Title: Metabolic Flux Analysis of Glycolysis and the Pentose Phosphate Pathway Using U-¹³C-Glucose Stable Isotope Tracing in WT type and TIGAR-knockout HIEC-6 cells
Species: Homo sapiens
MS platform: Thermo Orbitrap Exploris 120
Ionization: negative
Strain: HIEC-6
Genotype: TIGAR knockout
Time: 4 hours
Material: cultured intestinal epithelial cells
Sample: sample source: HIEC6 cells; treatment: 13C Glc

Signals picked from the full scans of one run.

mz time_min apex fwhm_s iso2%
195.0510 5.32 2.9e5 3 -
225.9661 5.32 2.9e5 2 -
196.8949 5.32 2.8e5 2 -
406.0018 5.32 2.7e5 2 -
113.9263 5.32 2.4e5 3 -
562.0175 5.32 2.3e5 3 -
156.9599 5.32 2.2e5 3 -
250.9880 5.32 1.9e5 3 -
266.9090 5.32 1.9e5 3 -
85.9388 5.32 1.8e5 3 -
98.9392 5.32 1.6e6 3 -
337.0630 5.32 1.5e6 3 -
215.9606 5.32 1.5e6 3 25
191.0198 5.32 1.4e6 2 -
246.9713 5.32 1.4e6 3 -
104.0628 5.32 1.1e6 2 -
166.9603 5.32 1.1e6 2 -
98.0248 5.32 1.1e6 3 20
201.0710 5.32 1.1e6 3 24
371.0006 5.32 9.9e5 2 -
187.9842 5.32 9.3e5 2 -
102.9320 5.32 8.4e5 3 -
359.0449 5.32 7.8e5 3 -
351.0255 5.32 7.5e5 2 39
193.0264 5.32 6.8e5 2 -
228.9607 5.32 5.7e5 3 -
314.1190 5.32 5.4e5 2 -
374.0050 5.32 4.7e5 2 -
373.0076 5.32 4.7e5 2 -
249.9847 5.32 4.5e5 2 -
540.0357 5.32 4.5e5 2 -
337.0505 5.32 4.3e5 2 -
132.9235 5.32 3.9e5 2 -
361.0515 5.32 3.4e5 3 -
218.0670 5.32 3.3e5 2 -
169.9736 5.32 3.2e5 2 -
106.0695 5.32 3.1e5 2 -
203.9880 5.32 3.0e5 3 -
565.0223 5.32 2.8e5 2 -
133.0521 5.32 2.5e5 2 -
375.0026 5.32 2.3e5 2 -
564.0244 5.32 2.1e5 3 -
404.5588 5.32 2.0e5 2 -
216.9607 5.32 1.9e5 3 -
574.9716 5.32 1.9e5 3 -
744.0069 5.32 1.8e5 2 -
302.0518 5.32 1.8e5 2 -
138.9686 5.32 1.8e5 2 -
85.0295 5.32 1.8e5 2 -
575.9690 5.32 1.7e5 2 -
151.0627 5.33 1.6e6 2 -
203.0866 5.33 1.5e6 2 -
168.0278 5.33 1.4e6 3 29
84.9387 5.33 1.3e6 3 -
261.9867 5.33 9.8e5 3 41
86.9543 5.33 9.0e5 3 -
352.0232 5.33 8.6e5 3 -
319.0945 5.33 7.1e5 2 18
105.0661 5.33 6.8e5 2 -
111.0088 5.33 6.0e5 3 -
209.9500 5.33 5.3e5 2 -
121.9704 5.33 5.2e5 2 -
541.0334 5.33 5.0e5 2 -
248.9778 5.33 4.7e5 2 -
323.9485 5.33 4.4e5 2 -
244.9740 5.33 4.2e5 3 -
114.9493 5.33 3.8e5 10 -
103.9494 5.33 3.3e5 3 -
228.9446 5.33 3.0e5 2 -
354.0300 5.33 2.9e5 2 -
308.0988 5.33 2.9e5 3 -
331.0083 5.33 2.6e5 2 -
332.8500 5.33 2.6e5 2 -
112.0122 5.33 2.6e5 2 -
97.9313 5.33 2.6e5 2 -
195.0331 5.33 2.4e5 2 -
187.9757 5.33 2.3e5 2 -
168.9670 5.33 2.2e5 3 -
203.0562 5.33 2.2e5 2 -
331.0551 5.33 2.2e5 2 -
375.0191 5.33 2.0e5 3 -
211.0282 5.33 1.9e5 2 -
199.9865 5.33 1.7e5 3 -
141.9877 5.33 1.6e5 2 -
305.9380 5.33 1.6e5 2 -
371.9983 5.33 1.0e6 3 -
339.0696 5.33 7.8e5 2 30
163.9657 5.33 6.0e5 2 -
168.9702 5.33 4.9e5 3 -
140.9812 5.33 3.8e5 2 -
543.0404 5.33 3.3e5 3 -
159.9392 5.33 3.1e5 33 -
231.9740 5.33 2.3e5 3 -
120.0316 5.33 2.2e5 31 -
129.0194 5.33 2.2e5 2 -
156.9446 5.33 2.1e5 3 -
552.9895 5.33 2.1e5 2 -
530.0868 5.33 2.0e5 3 -
109.9340 5.33 1.9e5 3 -
353.0371 5.33 1.8e5 2 -
253.9874 5.33 1.8e5 3 -
372.9633 5.34 1.3e6 2 -
221.0771 5.34 5.4e5 2 -
137.9653 5.34 5.4e5 3 -
168.9894 5.34 3.0e5 14 -
307.1148 5.34 2.9e5 3 -
113.0155 5.34 2.3e5 2 -
528.0800 5.34 2.3e5 3 -
180.8422 5.34 2.2e5 2 -
265.1480 5.34 2.2e5 3 -
576.9782 5.34 1.8e5 2 -
117.9191 5.34 1.7e5 3 -
160.9356 5.34 1.6e5 5 -
88.0404 5.34 6.2e5 1 -
218.9422 5.34 4.1e5 6 -
173.0092 5.34 2.8e5 2 -
133.0143 5.34 2.7e5 4 -
263.9934 5.34 2.3e5 3 -
321.0024 5.34 2.0e5 2 -
178.8441 5.34 2.0e5 5 -
158.9391 5.35 1.6e6 6 -
115.0037 5.35 3.4e5 3 -
143.9758 5.35 3.3e5 2 -
336.0010 5.35 2.6e5 2 -
327.0291 5.35 2.0e5 2 -
176.8953 5.35 7.7e5 2 -
301.0654 5.35 4.3e5 2 -
125.9653 5.35 3.4e5 2 -
426.1617 5.35 3.2e5 3 -
357.9827 5.35 1.8e5 2 -
356.9849 5.35 1.6e5 2 -
135.8948 5.36 5.7e5 3 -
250.0309 5.36 2.4e5 3 -
248.9689 5.36 1.1e6 4 -
199.8510 5.36 2.5e5 4 -
249.9665 5.36 2.0e5 4 -
190.9859 5.36 1.7e5 2 -
217.8539 5.37 1.1e6 8 -
247.9711 5.37 6.2e5 4 -
316.8900 5.37 5.9e5 3 7
315.8937 5.37 1.8e5 2 -
136.8917 5.37 1.7e6 7 -
304.9791 5.37 5.0e5 12 -
238.9128 5.37 4.2e5 3 -
132.9002 5.37 2.9e5 5 -
225.0994 5.37 1.6e5 2 -
340.9264 5.37 1.6e5 3 -
117.9287 5.38 1.6e6 2 -
114.9341 5.38 7.6e5 3 -
118.9269 5.38 4.4e5 3 -
240.8708 5.38 2.1e5 7 -
250.9757 5.38 1.8e5 3 -
176.8953 5.38 1.0e6 2 -
196.9044 5.38 2.8e5 13 11
192.9114 5.39 1.2e6 13 -
236.9528 5.39 7.8e5 13 -
177.9031 5.39 3.4e5 4 -
190.9860 5.39 2.4e5 2 -
271.0009 5.39 2.4e5 19 -
231.0623 5.39 2.2e5 2 -
118.9269 5.40 4.2e5 2 -
132.9002 5.41 2.5e5 2 -
158.9391 5.42 1.1e6 1 -
114.9341 5.43 6.6e5 3 -
118.9269 5.43 4.0e5 3 -
194.9109 5.43 2.9e5 5 -
78.9590 5.43 1.9e5 3 -
257.0779 5.43 1.8e5 2 -
191.9839 5.44 7.1e5 9 -
481.9829 5.44 2.5e5 8 -
270.0030 5.44 2.0e5 19 -
334.1257 5.44 1.6e5 4 -
190.9860 5.45 2.6e5 16 -
317.9768 5.45 2.2e5 11 -
132.9002 5.46 2.8e5 5 -
480.9850 5.46 1.7e5 9 -
188.0565 5.47 3.2e5 2 -
194.9098 5.47 1.9e5 2 -
174.0408 5.48 2.4e5 2 -
201.0255 5.48 1.3e6 3 -
323.1461 5.48 4.4e5 10 -
114.9341 5.49 6.4e5 5 -
399.9795 5.49 1.7e5 9 -
117.9287 5.49 1.5e6 4 -
174.0408 5.50 1.7e6 2 24
114.0197 5.50 2.6e5 2 -
130.0510 5.50 2.1e5 2 -
88.0404 5.50 2.6e5 3 -
273.9661 5.50 2.2e5 2 -
73.0295 5.51 9.1e5 1 -
235.9789 5.51 2.4e5 18 -
211.9292 5.51 2.4e5 10 -
236.9713 5.52 1.4e6 19 -
137.8919 5.52 2.2e5 12 -
73.0295 5.53 1.7e6 2 10
99.0088 5.53 2.5e5 2 -
216.9446 5.53 4.4e5 2 -
174.0165 5.53 2.0e5 2 -
96.9696 5.54 5.3e5 1 -
114.9341 5.54 6.2e5 4 -
78.9590 5.54 5.4e5 2 -
480.1835 5.55 6.2e5 3 -
85.0043 5.55 1.8e5 29 -
650.0373 5.55 2.1e5 3 -
179.8921 5.56 1.4e6 1 -
178.8842 5.56 7.7e5 1 -
135.8948 5.56 7.2e5 14 -
302.5335 5.56 3.6e5 2 -
181.9000 5.56 3.1e5 1 -
273.9417 5.56 1.9e5 2 -
215.8595 5.56 1.9e5 3 -
617.1111 5.56 1.5e6 2 -
628.0562 5.56 1.4e6 3 10
214.8594 5.56 1.4e6 3 -
619.1177 5.56 9.8e5 2 11
634.0763 5.56 7.6e5 2 -
197.8950 5.56 7.2e5 2 -
218.8519 5.56 6.8e5 3 -
636.0830 5.56 4.6e5 2 -
705.9997 5.56 4.5e5 1 -
111.0200 5.56 3.5e5 2 -
164.9050 5.56 3.3e5 2 -
132.9002 5.56 3.2e5 8 -
712.0195 5.56 2.9e5 1 57
661.9940 5.56 2.6e5 2 -
100.9336 5.56 2.6e5 2 -
305.5436 5.56 2.6e5 2 -
744.9954 5.56 2.2e5 3 -
801.0645 5.56 2.1e5 2 -
316.7791 5.56 1.9e5 2 -
200.8512 5.56 1.9e5 2 -
349.9033 5.57 1.7e6 2 6
78.9590 5.57 1.6e6 2 -
193.9033 5.57 1.6e6 2 -
172.0008 5.57 1.2e6 2 -
178.8843 5.57 1.2e6 1 -
269.9316 5.57 1.0e6 2 -
268.9160 5.57 8.4e5 2 -
203.0866 5.57 7.7e5 2 -
199.8510 5.57 7.0e5 3 -
222.9016 5.57 5.7e5 2 -
270.9228 5.57 5.7e5 2 -
197.9027 5.57 5.5e5 2 -
253.9155 5.57 5.5e5 1 -
235.9049 5.57 4.6e5 2 -
200.9497 5.57 3.6e5 2 -
662.9919 5.57 3.3e5 3 -
194.9006 5.57 2.9e5 2 -
364.9677 5.57 2.9e5 2 -
265.0426 5.57 2.7e5 2 -
633.0730 5.57 2.6e5 2 -
289.9367 5.57 2.3e5 2 -
494.0471 5.57 2.1e5 2 -
610.0875 5.57 2.1e5 2 -
178.9054 5.57 1.9e5 1 -
198.8932 5.57 1.7e5 2 -
669.0119 5.57 1.6e5 2 58
101.0244 5.57 4.0e5 2 -
145.0143 5.57 1.9e5 2 -
117.9287 5.58 1.2e6 1 -
176.8953 5.59 9.1e5 5 -
114.9341 5.59 7.0e5 2 -
99.9257 5.59 3.6e5 1 -
191.9839 5.60 7.3e5 8 -
117.9287 5.60 1.5e6 3 -
177.9031 5.60 2.9e5 8 -
481.9828 5.61 1.9e5 4 -
274.1045 5.61 1.6e5 2 -
176.8953 5.62 8.9e5 3 -
211.9292 5.62 1.9e5 4 -
370.9227 5.63 1.7e5 5 -
191.9839 5.63 6.8e5 3 -
317.9767 5.63 2.0e5 5 -
78.9590 5.64 4.4e5 1 -
192.9114 5.65 1.0e6 4 -
114.9341 5.65 6.2e5 3 -
99.9257 5.65 3.3e5 4 -
132.9002 5.65 2.8e5 1 -
96.9696 5.65 1.5e6 4 -
158.9391 5.65 9.9e5 2 -
273.8831 5.65 4.5e5 5 -
147.0299 5.65 1.8e5 2 -
214.8594 5.66 1.7e6 1 -
274.8723 5.66 1.3e6 1 -
271.9261 5.66 1.2e6 1 -
432.9846 5.66 8.5e5 1 -
218.8519 5.66 8.3e5 1 -
276.8206 5.66 4.9e5 1 -
336.0694 5.66 4.7e5 1 -
292.8367 5.66 4.3e5 1 -
198.8990 5.66 1.6e6 1 -
213.9083 5.66 9.6e5 3 -
354.8386 5.66 4.3e5 1 -
198.9178 5.67 1.5e6 1 -
469.7998 5.67 8.1e5 8 -
202.9690 5.67 5.2e5 1 -
566.7788 5.67 4.8e5 7 -
196.8852 5.67 2.5e5 2 -
172.0008 5.67 2.3e5 5 -
349.8409 5.67 1.5e6 5 -
267.9621 5.67 4.4e5 4 -
196.9026 5.67 4.2e5 2 -
180.8885 5.67 3.9e5 7 -
197.9002 5.67 3.6e5 1 -
168.9206 5.67 3.3e5 6 -
197.8994 5.67 3.0e5 8 -
630.8179 5.67 2.5e5 6 -
608.8360 5.67 2.4e5 1 -
602.7118 5.67 2.3e5 1 -
300.9092 5.67 1.7e5 5 -
348.8431 5.68 1.2e6 7 -
258.8507 5.68 8.3e5 5 -
250.8662 5.68 4.2e5 7 -
534.8047 5.68 3.1e5 4 -
318.9198 5.68 3.0e5 4 -
232.8556 5.68 2.0e5 6 -
429.8073 5.68 1.8e5 3 -
390.9003 5.68 1.6e6 5 -
448.8154 5.68 6.6e5 6 -
586.8539 5.68 6.5e5 3 -
510.8591 5.68 2.8e5 4 -
513.8227 5.68 2.5e5 4 -
601.7145 5.68 1.8e5 2 -
116.0717 5.68 1.7e5 2 -
434.8515 5.68 1.6e5 2 -
201.0710 5.68 1.5e6 5 -
436.8279 5.68 1.5e6 3 -
412.8697 5.68 5.3e5 5 -
347.0131 5.68 2.9e5 9 -
554.7790 5.68 2.8e5 4 -
330.8326 5.68 2.4e5 6 -
782.8074 5.68 2.4e5 2 -
606.8815 5.68 2.2e5 4 -
706.8129 5.68 1.8e5 4 -
398.8861 5.69 1.1e6 5 -
202.0743 5.69 5.7e5 2 -
350.8385 5.69 5.0e5 6 -
202.9323 5.69 4.7e5 4 -
556.7869 5.69 3.0e5 4 -
252.8617 5.69 1.9e5 5 -
254.9133 5.69 8.5e5 4 -
296.8948 5.69 6.0e5 4 -
331.8305 5.69 6.0e5 4 -
260.9391 5.69 5.2e5 4 -
212.9105 5.69 4.4e5 18 -
667.7175 5.69 3.5e5 3 -
397.8897 5.69 3.4e5 5 -
341.9987 5.69 3.3e5 5 -
193.0264 5.69 2.6e5 4 -
634.7452 5.69 2.1e5 4 -
317.8685 5.69 1.6e5 3 -
332.8279 5.69 1.6e5 4 -
488.8773 5.70 1.0e6 4 -
326.9984 5.70 4.0e5 5 -
684.8307 5.70 3.7e5 2 -
610.7997 5.70 3.2e5 4 -
330.8794 5.70 3.1e5 6 -
199.8992 5.70 2.7e5 8 -
237.9022 5.70 1.7e5 2 -
162.8893 5.70 1.6e5 4 -
293.8747 5.70 1.6e5 5 -
412.8822 5.70 7.6e5 5 -
298.8584 5.70 4.1e5 4 -
160.9296 5.70 3.0e5 3 -
732.7222 5.70 1.7e5 3 -
446.8201 5.71 1.7e6 7 -
544.7969 5.71 3.6e5 5 -
259.8585 5.71 2.9e5 4 -
338.9887 5.71 2.7e5 7 -
296.8695 5.71 2.6e5 5 -
251.8641 5.71 2.5e5 6 -
450.8383 5.71 1.9e5 6 -
762.7325 5.71 1.9e5 3 -
232.9024 5.71 3.0e5 5 -
608.8364 5.71 1.7e5 2 -
176.8899 5.72 1.2e6 8 -
234.0286 5.72 5.8e5 2 -
466.9314 5.72 3.2e5 5 -
169.9185 5.72 1.6e5 2 -
336.8875 5.72 6.8e5 8 -
232.0130 5.72 3.8e5 2 -
601.7143 5.72 2.1e5 5 -
568.7746 5.72 1.9e5 4 -
116.0717 5.72 1.7e5 5 -
174.9470 5.73 6.9e5 5 -
535.0373 5.73 6.3e5 1 -
344.0055 5.73 4.2e5 10 -
428.8562 5.73 1.6e5 5 -
532.8411 5.73 3.0e5 7 -
138.9713 5.73 2.6e5 6 -
169.9852 5.73 4.8e5 7 -
156.9818 5.73 3.4e5 3 -
540.0540 5.73 3.1e5 2 -
402.9949 5.73 2.8e5 2 -
588.7608 5.73 1.6e5 6 -
434.8642 5.74 6.0e5 8 -
468.8020 5.74 4.9e5 8 -
318.8768 5.74 3.5e5 12 -
374.9109 5.74 2.6e5 5 -
180.8827 5.74 6.8e5 9 -
